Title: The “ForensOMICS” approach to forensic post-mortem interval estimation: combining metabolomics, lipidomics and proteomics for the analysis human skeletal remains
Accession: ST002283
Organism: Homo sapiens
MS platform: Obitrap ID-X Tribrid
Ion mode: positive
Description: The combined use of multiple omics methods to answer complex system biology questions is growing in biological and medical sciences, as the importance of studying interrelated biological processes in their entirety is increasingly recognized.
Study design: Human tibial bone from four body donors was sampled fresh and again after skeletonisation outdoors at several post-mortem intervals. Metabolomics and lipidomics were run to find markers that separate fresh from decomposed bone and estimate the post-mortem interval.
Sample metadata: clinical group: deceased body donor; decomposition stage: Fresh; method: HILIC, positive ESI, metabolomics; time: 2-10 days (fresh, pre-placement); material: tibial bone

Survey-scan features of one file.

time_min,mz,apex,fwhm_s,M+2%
6.79,644.4066,1.1e5,2,-
6.79,640.5337,9.9e4,3,-
6.79,554.0571,9.9e4,6,-
6.79,611.7201,9.8e4,4,-
6.79,305.1559,9.8e4,3,-
6.79,655.0776,9.7e4,3,-
6.79,343.1602,9.1e4,3,-
6.79,179.1172,9.1e4,7,-
6.79,111.0660,9.0e4,4,-
6.79,371.2269,8.7e4,3,-
6.79,437.2345,8.4e4,3,-
6.79,469.3596,8.2e4,3,-
6.79,921.6881,7.8e4,8,-
6.79,156.1125,7.3e4,6,-
6.79,656.5286,7.3e4,3,-
6.79,929.5724,7.1e4,5,-
6.79,923.6354,6.9e4,6,-
6.79,607.7618,6.8e4,15,-
6.79,506.3908,6.8e4,3,-
6.79,739.5334,6.3e4,2,-
6.79,804.4889,6.3e4,3,-
6.79,464.4297,6.3e4,6,-
6.79,481.2605,6.3e4,3,-
6.79,241.1285,6.1e4,5,-
6.79,673.4944,5.6e4,14,-
6.80,126.0657,1.0e5,5,-
6.81,172.1187,6.1e4,5,-
6.82,515.2095,2.1e5,5,-
6.82,607.4272,1.2e5,3,-
6.82,513.2686,1.1e5,4,-
6.82,278.0683,8.0e4,4,-
6.82,410.2026,6.5e4,11,-
6.82,380.1922,6.3e4,8,-
6.82,588.2751,5.9e4,5,-
6.82,595.3192,5.9e4,8,-
6.82,757.0326,5.7e4,4,-
6.82,324.1267,5.7e4,3,-
6.84,538.2855,9.7e4,6,-
6.84,598.0837,8.5e4,3,-
6.84,641.0713,7.5e4,5,-
6.84,399.2341,7.4e4,4,-
6.84,637.1127,6.2e4,2,-
6.84,471.2553,6.0e4,3,-
6.84,740.0351,6.0e4,6,-
6.84,402.2327,5.7e4,4,-
6.86,126.0908,8.1e4,5,-
6.87,214.1542,3.1e5,4,-
6.87,412.2182,1.2e5,7,-
6.87,258.1915,6.3e4,5,-
6.87,143.1174,6.3e4,6,-
6.89,155.0809,6.4e4,5,-
6.89,335.1316,6.0e4,6,-
6.90,127.0722,2.7e5,5,-
6.90,313.1496,1.4e5,5,-
6.90,200.1023,8.6e4,6,-
6.90,358.2072,5.7e4,11,-
6.92,224.1385,8.2e4,5,-
6.93,157.1078,2.3e5,5,-
6.95,226.1177,8.7e4,7,-
6.95,698.3808,6.9e4,5,-
6.95,451.2290,5.6e4,15,-
6.96,288.1655,2.3e5,5,-
6.96,258.9283,5.6e4,4,-
6.97,126.0544,3.1e5,60,-
6.97,140.9586,9.3e4,5,-
6.97,327.1651,8.0e4,9,-
6.97,444.2553,7.4e4,5,-
6.97,382.1716,6.0e4,6,-
6.97,421.1800,5.6e4,5,-
6.98,203.1018,2.1e5,5,-
6.98,483.2548,1.2e5,5,-
6.98,399.1978,1.2e5,5,-
6.98,373.2187,6.0e4,5,-
7.03,178.1430,2.3e5,4,-
7.03,146.1169,2.2e5,5,-
7.03,132.1126,2.1e5,4,-
7.03,197.1389,9.6e4,6,-
7.03,214.1290,8.8e4,4,-
7.05,525.2649,7.5e4,9,-
7.06,144.0761,9.9e4,5,-
7.07,312.1541,9.8e4,6,-
7.07,173.4604,6.7e4,4,-
7.08,352.1468,7.1e4,6,-
7.09,275.1703,8.4e4,5,-
7.10,171.1233,2.7e5,3,-
7.10,239.1856,2.0e5,6,-
7.10,819.5080,2.0e5,2,-
7.10,535.9002,1.9e5,2,-
7.10,548.7258,1.6e5,2,-
7.10,797.9960,1.6e5,3,-
7.10,469.7987,1.5e5,10,-
7.10,580.4273,1.4e5,2,-
7.10,534.0506,1.2e5,2,-
7.10,491.8743,1.1e5,2,-
7.10,611.3853,1.1e5,7,-
7.10,578.4109,1.0e5,2,-
7.10,523.6676,9.6e4,3,-
7.10,538.3432,9.6e4,3,-
7.10,454.2285,9.6e4,9,-
7.10,440.2127,9.5e4,4,-
